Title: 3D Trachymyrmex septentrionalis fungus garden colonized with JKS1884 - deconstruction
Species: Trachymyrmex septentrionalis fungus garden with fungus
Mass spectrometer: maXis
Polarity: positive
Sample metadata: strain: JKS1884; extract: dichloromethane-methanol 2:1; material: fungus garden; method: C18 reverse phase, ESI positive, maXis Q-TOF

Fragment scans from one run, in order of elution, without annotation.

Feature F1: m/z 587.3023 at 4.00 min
114.129; 0.143
115.134; 0.025
116.072; 0.065
178.050; 0.046
213.125; 1.000
214.128; 0.108
232.100; 0.028
233.164; 0.031
234.113; 0.749
235.116; 0.087
262.109; 0.323
263.109; 0.058
303.122; 0.034
305.139; 0.063
374.249; 0.044
375.205; 0.025
548.359; 0.028
549.359; 0.025

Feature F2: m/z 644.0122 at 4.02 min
143.082; 0.327
159.112; 0.407
235.106; 0.727
245.093; 0.387
289.186; 0.353
293.171; 0.423
295.158; 0.510
303.117; 0.327
367.189; 0.407
389.192; 0.473
391.218; 0.500
403.170; 0.483
540.008; 0.410
546.219; 0.924
547.226; 0.770
602.020; 0.933
637.984; 0.487
644.008; 1.000

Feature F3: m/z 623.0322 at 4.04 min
213.124; 0.314
268.097; 0.247
289.944; 0.069
296.092; 0.061
331.954; 0.127
351.961; 0.066
393.971; 0.233
395.966; 0.056
413.977; 0.135
415.973; 0.136
455.988; 0.210
457.984; 0.067
475.994; 0.213
477.990; 0.397
540.006; 1.000
541.011; 0.106
558.017; 0.332
623.033; 0.897

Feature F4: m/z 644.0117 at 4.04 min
138.056; 0.237
189.121; 0.178
235.109; 0.194
281.140; 0.178
291.193; 0.216
293.171; 0.223
361.195; 0.207
373.193; 0.199
403.156; 0.196
449.167; 0.335
450.172; 0.232
530.224; 0.207
546.221; 1.000
547.222; 0.284
602.027; 0.378
615.262; 0.235
622.020; 0.275
644.005; 0.443

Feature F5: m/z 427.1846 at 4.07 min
121.102; 0.030
135.119; 0.035
147.117; 0.066
161.134; 0.059
172.100; 0.038
241.196; 0.048
259.207; 0.145
268.096; 1.000
269.102; 0.199
269.192; 0.054
277.214; 0.108
287.200; 0.288
288.207; 0.055
305.212; 0.100
323.223; 0.037
334.238; 0.112
362.229; 0.033
363.235; 0.037

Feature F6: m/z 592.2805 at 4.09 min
100.114; 0.205
114.129; 1.000
115.136; 0.059
175.122; 0.029
217.068; 0.034
231.013; 0.041
233.165; 0.100
253.165; 0.032
279.191; 0.041
289.189; 0.041
302.213; 0.041
388.258; 0.172
389.262; 0.062
402.283; 0.054
562.368; 0.311
563.374; 0.127
590.362; 0.028
592.277; 0.037

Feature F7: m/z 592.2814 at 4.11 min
100.114; 0.050
114.129; 1.000
175.117; 0.082
185.109; 0.032
213.125; 0.065
232.018; 0.034
233.163; 0.051
289.188; 0.057
315.132; 0.035
337.194; 0.043
387.105; 0.030
388.256; 0.133
389.262; 0.048
402.273; 0.058
562.369; 0.262
563.380; 0.070
589.312; 0.029
590.097; 0.033

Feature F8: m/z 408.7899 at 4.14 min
100.115; 0.243
114.129; 1.000
120.081; 0.075
145.106; 0.086
149.134; 0.077
170.077; 0.087
233.164; 0.292
234.164; 0.075
241.196; 0.077
251.126; 0.078
261.160; 0.112
267.173; 0.079
271.055; 0.093
288.197; 0.084
299.181; 0.079
335.235; 0.082
388.258; 0.202
407.204; 0.143

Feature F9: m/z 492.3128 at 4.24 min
100.113; 0.220
114.129; 1.000
115.132; 0.051
120.079; 0.049
175.076; 0.042
175.118; 0.059
185.105; 0.041
203.072; 0.060
221.081; 0.236
233.169; 0.112
245.118; 0.082
261.159; 0.106
263.131; 0.050
388.259; 0.160
389.269; 0.049
402.279; 0.043
438.223; 0.045
455.253; 0.044

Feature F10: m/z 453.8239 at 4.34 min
163.109; 0.086
183.148; 0.706
184.157; 0.091
185.164; 0.720
186.160; 0.110
197.132; 0.109
201.159; 1.000
202.161; 0.236
211.143; 0.960
212.151; 0.146
213.159; 0.492
215.172; 0.171
253.225; 0.087
298.214; 0.194
310.217; 0.156
324.228; 0.827
395.259; 0.093
409.277; 0.186

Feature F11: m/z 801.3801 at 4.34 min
100.116; 0.044
134.080; 0.037
183.161; 0.032
213.128; 0.051
263.123; 0.033
271.143; 0.037
271.173; 0.031
299.161; 0.036
337.154; 0.035
353.231; 0.040
413.170; 0.033
469.285; 0.092
501.077; 0.037
506.279; 0.042
506.311; 0.036
516.258; 0.044
622.020; 0.063
801.375; 1.000

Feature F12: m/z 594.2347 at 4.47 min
145.103; 0.061
175.077; 0.112
177.088; 0.066
183.119; 0.072
189.127; 0.084
199.112; 0.150
201.091; 0.064
203.073; 0.422
205.119; 0.088
217.123; 0.201
221.082; 0.959
222.085; 0.194
227.110; 0.075
245.116; 0.286
246.115; 0.074
263.125; 0.211
268.098; 1.000
269.101; 0.177

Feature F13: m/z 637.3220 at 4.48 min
147.040; 0.067
195.136; 0.040
229.154; 0.064
268.097; 1.000
269.098; 0.126
270.155; 0.037
271.208; 0.053
290.217; 0.047
296.093; 0.905
297.099; 0.167
315.119; 0.047
341.207; 0.059
359.219; 0.077
361.239; 0.041
389.200; 0.037
409.175; 0.083
410.173; 0.039
602.020; 0.048

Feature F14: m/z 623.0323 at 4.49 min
289.943; 0.068
290.928; 0.037
291.940; 0.038
331.954; 0.108
351.959; 0.081
393.970; 0.200
395.968; 0.039
413.977; 0.141
415.972; 0.135
455.987; 0.199
457.983; 0.061
475.993; 0.229
477.988; 0.344
478.992; 0.046
540.005; 0.955
541.007; 0.103
558.016; 0.325
623.031; 1.000

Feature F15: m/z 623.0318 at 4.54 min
287.948; 0.045
289.943; 0.063
313.182; 0.070
331.954; 0.129
351.961; 0.082
353.955; 0.050
393.971; 0.206
413.977; 0.136
415.973; 0.130
455.987; 0.174
457.985; 0.066
475.993; 0.217
477.990; 0.372
478.987; 0.049
540.006; 1.000
541.012; 0.114
558.017; 0.378
623.033; 0.989

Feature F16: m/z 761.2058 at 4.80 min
178.063; 1.000
179.065; 0.151
180.067; 0.099
195.091; 0.130
209.088; 0.096
221.066; 0.130
231.018; 0.590
232.022; 0.163
233.022; 0.094
251.066; 0.327
262.097; 0.086
263.099; 0.182
341.112; 0.133
388.129; 0.111
503.211; 0.091
531.206; 0.152
668.265; 0.168
669.288; 0.131

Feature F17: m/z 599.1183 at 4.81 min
229.052; 0.042
258.054; 0.358
259.062; 0.034
261.185; 0.023
271.058; 0.026
300.064; 0.669
301.067; 0.101
302.069; 0.022
514.087; 0.042
515.107; 0.166
516.102; 0.021
539.104; 0.048
556.104; 0.039
557.109; 0.663
558.115; 0.191
559.117; 0.060
581.103; 0.028
599.120; 1.000

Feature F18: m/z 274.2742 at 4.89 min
102.094; 0.034
105.073; 0.007
106.089; 0.036
107.093; 0.007
135.116; 0.011
149.067; 0.008
159.117; 0.008
173.101; 0.010
199.147; 0.007
212.198; 0.007
212.237; 0.020
230.245; 0.040
231.243; 0.007
234.171; 0.007
256.224; 0.007
256.262; 0.191
257.268; 0.059
274.271; 1.000

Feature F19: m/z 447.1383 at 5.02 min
102.081; 0.041
105.073; 0.053
151.089; 0.038
185.096; 0.042
187.152; 0.052
227.148; 0.059
268.080; 0.040
269.089; 0.141
271.090; 0.039
276.162; 0.043
279.037; 0.039
303.131; 0.036
314.199; 0.048
337.150; 1.000
338.117; 0.037
338.158; 0.308
339.154; 0.038
395.319; 0.037

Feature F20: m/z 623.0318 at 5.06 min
289.943; 0.075
329.957; 0.054
331.954; 0.137
333.947; 0.040
351.960; 0.093
353.954; 0.048
393.969; 0.212
413.976; 0.137
415.974; 0.119
455.987; 0.195
457.982; 0.053
475.994; 0.246
477.990; 0.391
478.986; 0.054
540.005; 0.965
541.009; 0.120
558.016; 0.314
623.032; 1.000

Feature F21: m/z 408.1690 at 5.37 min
121.029; 0.262
149.060; 1.000
150.063; 0.089
167.070; 0.072
195.103; 0.076
217.083; 0.106
223.028; 0.047
241.037; 0.057
259.048; 0.423
260.051; 0.049
269.069; 0.029
277.059; 0.029
287.080; 0.206
288.083; 0.028
297.099; 0.077
315.110; 0.492
316.113; 0.054
333.119; 0.029

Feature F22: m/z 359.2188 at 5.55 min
121.029; 0.034
195.028; 0.060
202.063; 0.025
202.108; 0.047
251.051; 0.030
255.074; 0.027
259.171; 0.030
273.075; 0.040
300.063; 0.025
301.068; 0.110
315.086; 0.061
325.066; 0.034
326.075; 0.080
329.067; 1.000
330.065; 0.141
331.062; 0.034
344.088; 0.150
345.088; 0.027

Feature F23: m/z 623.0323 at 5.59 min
287.946; 0.044
289.941; 0.064
331.954; 0.102
333.947; 0.045
351.960; 0.080
393.967; 0.202
413.973; 0.129
415.970; 0.166
455.984; 0.192
457.981; 0.062
475.991; 0.217
477.987; 0.382
478.986; 0.040
540.003; 1.000
541.005; 0.106
558.013; 0.315
559.017; 0.044
623.029; 0.965

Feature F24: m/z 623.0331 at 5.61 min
269.938; 0.041
287.946; 0.043
289.946; 0.054
331.954; 0.124
351.958; 0.083
353.956; 0.047
393.969; 0.207
413.977; 0.135
415.972; 0.144
455.987; 0.167
457.983; 0.069
475.992; 0.196
477.989; 0.338
478.988; 0.045
540.004; 1.000
541.009; 0.111
558.016; 0.331
623.031; 0.956

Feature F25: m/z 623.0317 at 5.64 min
287.948; 0.053
289.943; 0.064
291.939; 0.051
331.952; 0.126
351.958; 0.091
353.955; 0.060
393.970; 0.207
413.975; 0.166
415.972; 0.145
455.987; 0.174
457.981; 0.060
475.993; 0.204
477.990; 0.376
540.006; 0.908
541.007; 0.107
558.017; 0.324
559.018; 0.043
623.032; 1.000

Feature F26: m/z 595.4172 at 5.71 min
169.134; 0.447
183.146; 0.095
184.138; 0.099
197.129; 1.000
198.135; 0.141
201.160; 0.232
211.144; 0.170
215.179; 0.088
271.141; 0.104
310.214; 0.939
311.216; 0.209
324.234; 0.101
367.274; 0.074
384.216; 0.075
395.266; 0.273
396.271; 0.104
409.290; 0.069
593.856; 0.071

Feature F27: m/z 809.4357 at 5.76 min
128.071; 0.063
257.113; 1.000
258.118; 0.120
266.149; 0.031
268.164; 0.042
284.159; 0.119
328.187; 0.081
329.185; 0.030
356.179; 0.759
357.180; 0.124
369.212; 0.134
370.200; 0.126
441.235; 0.427
442.238; 0.110
443.238; 0.027
455.252; 0.068
456.251; 0.024
483.365; 0.025

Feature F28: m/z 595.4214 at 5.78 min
169.138; 0.441
183.157; 0.325
197.139; 0.466
199.147; 0.213
201.173; 0.202
211.148; 1.000
271.131; 0.114
308.197; 0.105
309.248; 0.126
310.204; 0.431
310.248; 0.313
311.212; 0.143
324.223; 0.465
325.221; 0.200
395.230; 0.146
395.278; 0.271
409.269; 0.129
593.357; 0.174

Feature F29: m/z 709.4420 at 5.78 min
128.078; 0.136
201.156; 0.236
257.113; 1.000
258.118; 0.201
266.142; 0.122
284.172; 0.422
310.224; 0.248
342.208; 0.137
356.185; 0.440
369.225; 0.555
370.133; 0.136
370.205; 0.658
371.216; 0.192
395.257; 0.392
409.275; 0.218
441.253; 0.356
455.259; 0.507
456.265; 0.133

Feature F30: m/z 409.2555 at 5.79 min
156.040; 0.046
157.098; 0.025
169.048; 0.113
183.065; 0.024
223.129; 0.045
225.105; 0.024
239.131; 0.033
269.135; 0.023
280.165; 0.026
281.137; 1.000
282.139; 0.109
321.168; 0.052
322.170; 0.037
324.183; 0.021
409.262; 0.032

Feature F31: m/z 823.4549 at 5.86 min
142.087; 0.106
256.130; 0.022
257.113; 0.097
266.152; 0.032
271.128; 0.945
272.134; 0.116
284.161; 0.152
285.163; 0.033
314.172; 0.041
342.203; 0.092
356.183; 0.027
369.214; 0.171
370.197; 1.000
371.201; 0.155
384.208; 0.022
441.229; 0.034
455.250; 0.499
456.252; 0.130

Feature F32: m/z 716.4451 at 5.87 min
201.160; 0.309
257.114; 0.317
271.129; 0.888
272.132; 0.120
284.161; 0.253
310.212; 0.114
324.228; 0.306
369.214; 0.624
370.198; 1.000
371.202; 0.183
384.213; 0.223
395.266; 0.193
409.281; 0.464
410.284; 0.135
455.250; 0.691
456.254; 0.184
469.268; 0.179
692.436; 0.116

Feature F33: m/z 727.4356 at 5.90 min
201.160; 0.353
215.175; 0.244
257.112; 1.000
258.116; 0.111
271.127; 0.178
342.203; 0.141
356.181; 0.538
369.212; 0.209
370.196; 0.863
371.201; 0.178
441.233; 0.458
442.235; 0.119
455.249; 0.774
456.249; 0.194
631.413; 0.468
632.417; 0.203
645.429; 0.334
646.431; 0.112

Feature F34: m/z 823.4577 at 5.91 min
102.056; 0.021
128.072; 0.077
257.112; 0.955
258.116; 0.123
266.149; 0.048
270.144; 0.039
284.159; 0.128
285.162; 0.025
342.201; 0.191
343.203; 0.037
369.211; 0.186
370.195; 1.000
371.199; 0.170
372.200; 0.030
455.247; 0.636
456.251; 0.141
457.252; 0.022

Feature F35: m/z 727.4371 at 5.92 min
128.071; 0.073
201.160; 0.381
215.176; 0.082
257.112; 0.849
258.116; 0.115
270.143; 0.073
342.200; 0.149
356.181; 0.101
369.213; 0.186
370.196; 1.000
371.199; 0.208
383.229; 0.070
409.279; 0.076
441.231; 0.090
455.248; 0.915
456.252; 0.242
631.414; 0.615
632.417; 0.245

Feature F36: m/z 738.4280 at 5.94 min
201.159; 0.172
256.129; 0.099
271.130; 0.166
340.253; 0.105
368.251; 0.368
369.210; 0.091
453.305; 0.427
454.299; 0.103
455.255; 0.101
469.268; 0.140
510.325; 0.482
511.329; 0.117
623.401; 0.172
735.418; 0.464
735.921; 0.424
736.425; 0.217
736.922; 0.106
738.427; 1.000

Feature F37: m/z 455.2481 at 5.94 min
101.076; 0.035
102.056; 0.040
109.099; 0.041
121.102; 0.029
128.074; 0.127
155.013; 0.056
173.020; 0.045
173.102; 0.026
239.234; 0.038
240.235; 0.030
256.127; 0.068
257.114; 0.171
282.279; 0.170
283.280; 0.051
313.272; 1.000
314.276; 0.267
315.278; 0.076
453.352; 0.311

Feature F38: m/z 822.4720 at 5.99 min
128.071; 0.052
256.128; 1.000
257.117; 0.355
271.131; 0.233
284.161; 0.075
341.220; 0.055
342.207; 0.083
355.199; 0.056
369.214; 0.812
370.200; 0.386
371.198; 0.073
383.235; 0.096
384.214; 0.182
385.221; 0.061
454.268; 0.394
455.255; 0.325
456.258; 0.053
469.268; 0.083

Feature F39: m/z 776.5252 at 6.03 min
125.001; 0.007
184.070; 0.027
271.134; 0.007
319.221; 0.022
324.227; 0.007
339.286; 0.028
346.337; 0.012
384.223; 0.010
396.738; 0.007
409.287; 0.006
455.241; 0.010
479.217; 0.017
479.269; 0.012
479.326; 0.009
631.422; 0.007
756.916; 0.006
774.511; 0.022
776.527; 1.000

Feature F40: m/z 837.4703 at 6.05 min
102.057; 0.026
142.087; 0.103
215.138; 0.033
243.136; 0.029
257.113; 0.086
266.150; 0.036
271.129; 1.000
272.131; 0.127
284.161; 0.117
328.185; 0.034
356.216; 0.135
369.214; 0.159
370.200; 0.079
384.212; 0.846
385.215; 0.166
455.251; 0.043
469.265; 0.499
470.268; 0.128

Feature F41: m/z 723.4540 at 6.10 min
128.072; 0.065
211.145; 0.111
215.176; 0.252
257.113; 0.866
258.116; 0.104
271.129; 0.091
284.160; 0.234
324.227; 0.330
342.203; 0.154
369.213; 0.601
370.197; 1.000
371.201; 0.197
384.214; 0.079
409.280; 0.600
410.285; 0.152
455.249; 0.778
456.253; 0.211
692.436; 0.144

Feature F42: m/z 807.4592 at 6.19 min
102.057; 0.029
128.071; 0.067
169.097; 0.059
257.112; 1.000
258.116; 0.119
268.164; 0.177
269.169; 0.026
270.144; 0.024
271.128; 0.040
342.200; 0.199
343.204; 0.029
353.218; 0.157
354.219; 0.031
369.210; 0.031
370.195; 0.935
371.199; 0.176
455.248; 0.617
456.251; 0.134

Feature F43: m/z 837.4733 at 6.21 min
102.056; 0.029
142.087; 0.110
243.133; 0.031
257.114; 0.045
266.151; 0.037
271.129; 1.000
272.132; 0.145
284.160; 0.141
328.184; 0.036
356.218; 0.132
369.213; 0.158
370.202; 0.078
384.212; 0.931
385.215; 0.185
455.246; 0.027
469.264; 0.591
470.267; 0.142
471.270; 0.029

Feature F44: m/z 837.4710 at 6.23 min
142.086; 0.115
185.090; 0.029
215.137; 0.027
243.134; 0.035
257.112; 0.093
266.147; 0.035
271.127; 1.000
272.130; 0.143
284.158; 0.142
328.185; 0.040
356.215; 0.102
369.211; 0.133
370.199; 0.079
384.210; 0.742
385.212; 0.159
455.248; 0.036
469.262; 0.452
470.265; 0.110

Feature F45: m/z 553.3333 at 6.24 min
101.072; 0.124
128.071; 0.111
142.089; 0.020
197.129; 0.022
214.153; 0.052
228.132; 0.040
242.147; 0.034
256.128; 1.000
257.131; 0.123
271.129; 0.042
341.214; 0.055
369.210; 0.188
370.208; 0.041
468.275; 0.039

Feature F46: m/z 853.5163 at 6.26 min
256.128; 0.245
271.130; 0.139
296.195; 0.334
355.197; 0.567
356.203; 0.163
381.249; 0.396
384.211; 0.199
440.249; 0.720
441.249; 0.246
469.265; 0.336
509.307; 0.154
612.408; 1.000
613.408; 0.303
653.361; 0.516
654.365; 0.198
666.419; 0.143
724.401; 0.267
809.453; 0.257

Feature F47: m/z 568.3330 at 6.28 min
102.056; 0.134
103.060; 0.036
114.095; 0.163
142.086; 0.372
143.090; 0.037
215.140; 0.128
243.134; 0.169
257.114; 0.198
270.146; 0.212
271.128; 1.000
272.133; 0.236
317.203; 0.041
342.198; 0.046
356.217; 0.038
370.204; 0.045
384.212; 0.290
385.211; 0.038
483.276; 0.061

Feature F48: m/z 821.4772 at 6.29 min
102.056; 0.031
142.087; 0.094
169.098; 0.060
243.135; 0.026
257.114; 0.036
268.166; 0.172
269.169; 0.029
271.129; 1.000
272.134; 0.136
328.186; 0.033
353.218; 0.168
354.221; 0.035
356.218; 0.118
370.197; 0.036
384.213; 0.805
385.216; 0.180
469.266; 0.517
470.269; 0.145

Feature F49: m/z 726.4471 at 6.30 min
142.086; 0.096
201.160; 0.302
215.174; 0.079
268.165; 0.068
271.129; 1.000
272.131; 0.148
353.219; 0.196
356.217; 0.111
370.195; 0.197
384.212; 0.957
385.215; 0.205
455.249; 0.150
469.265; 0.980
470.269; 0.251
631.416; 0.846
632.419; 0.302
633.425; 0.075
645.432; 0.101

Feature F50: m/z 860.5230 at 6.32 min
256.130; 0.223
296.197; 0.186
355.197; 0.511
381.249; 0.313
440.250; 0.940
441.253; 0.226
442.265; 0.212
509.308; 0.192
568.310; 0.179
612.407; 1.000
613.410; 0.341
666.418; 0.112
667.378; 0.715
668.381; 0.265
669.388; 0.119
738.415; 0.214
823.469; 0.268
824.470; 0.126

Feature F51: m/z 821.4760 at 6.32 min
142.087; 0.107
169.097; 0.057
257.114; 0.104
268.165; 0.177
269.167; 0.032
271.128; 1.000
272.132; 0.135
328.185; 0.035
353.217; 0.156
354.220; 0.031
356.218; 0.118
357.219; 0.025
370.197; 0.103
384.212; 0.779
385.215; 0.159
455.250; 0.068
469.265; 0.479
470.269; 0.114

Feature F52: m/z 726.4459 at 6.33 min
201.160; 0.405
215.176; 0.412
257.112; 0.778
271.129; 0.803
272.133; 0.169
342.200; 0.148
353.219; 0.215
370.197; 1.000
371.197; 0.219
384.213; 0.777
455.248; 0.881
456.253; 0.215
469.266; 0.768
470.267; 0.192
631.414; 0.620
632.419; 0.227
645.430; 0.627
646.430; 0.217

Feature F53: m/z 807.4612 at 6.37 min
102.057; 0.024
128.072; 0.087
169.099; 0.063
257.113; 1.000
258.116; 0.141
268.166; 0.216
269.171; 0.024
342.202; 0.181
343.204; 0.023
353.217; 0.144
354.223; 0.028
370.196; 0.809
371.200; 0.166
372.203; 0.031
455.249; 0.437
456.249; 0.113
457.250; 0.028

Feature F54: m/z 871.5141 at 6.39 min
256.129; 0.496
296.197; 0.414
339.290; 0.230
355.198; 1.000
381.251; 0.517
440.248; 0.937
441.256; 0.221
454.265; 0.759
626.425; 0.690
627.428; 0.453
634.391; 0.775
635.397; 0.263
648.408; 0.423
667.379; 0.373
668.386; 0.183
738.415; 0.239
823.468; 0.244
824.492; 0.184

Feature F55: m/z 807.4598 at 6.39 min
128.074; 0.037
135.117; 0.034
169.096; 0.063
256.128; 0.027
257.113; 1.000
258.117; 0.114
268.164; 0.115
271.134; 0.038
342.203; 0.127
343.204; 0.043
353.218; 0.080
369.216; 0.038
370.196; 0.648
371.198; 0.157
454.270; 0.027
455.249; 0.324
456.250; 0.117
805.499; 0.036

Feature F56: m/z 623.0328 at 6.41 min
183.150; 0.141
211.145; 0.379
215.175; 0.093
289.945; 0.086
324.229; 0.352
325.231; 0.070
331.953; 0.117
393.971; 0.231
409.280; 0.119
413.976; 0.146
415.972; 0.157
455.988; 0.191
475.993; 0.234
477.990; 0.410
540.007; 1.000
541.009; 0.106
558.018; 0.323
623.034; 0.895

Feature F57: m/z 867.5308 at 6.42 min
256.129; 0.187
296.197; 0.222
355.198; 0.569
381.250; 0.326
440.250; 0.910
441.253; 0.243
442.262; 0.192
454.266; 0.207
509.308; 0.218
568.311; 0.137
612.409; 0.132
626.425; 1.000
627.429; 0.379
667.377; 0.698
668.383; 0.247
669.388; 0.119
738.417; 0.205
823.471; 0.286

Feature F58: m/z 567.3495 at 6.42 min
100.077; 0.061
101.074; 0.084
102.055; 0.084
114.093; 0.125
142.088; 0.260
215.139; 0.119
243.133; 0.089
256.130; 0.377
257.118; 0.089
270.144; 0.130
271.130; 1.000
272.132; 0.108
356.219; 0.071
369.216; 0.052
370.204; 0.057
383.231; 0.084
384.214; 0.369
385.216; 0.063

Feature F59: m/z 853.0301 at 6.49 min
256.126; 0.318
296.194; 0.554
355.196; 0.824
381.246; 0.598
426.268; 0.314
440.246; 0.967
441.250; 0.231
454.265; 0.469
509.305; 0.379
568.305; 0.222
612.406; 0.434
613.405; 0.208
626.421; 1.000
627.422; 0.392
653.359; 0.593
667.378; 0.253
724.399; 0.224
809.447; 0.302

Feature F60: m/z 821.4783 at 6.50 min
102.058; 0.036
142.088; 0.134
169.097; 0.072
243.134; 0.046
257.113; 0.192
268.166; 0.187
271.129; 1.000
272.130; 0.121
328.186; 0.042
342.198; 0.036
353.217; 0.170
356.217; 0.118
370.196; 0.135
384.212; 0.787
385.213; 0.149
455.247; 0.083
469.264; 0.451
470.266; 0.111
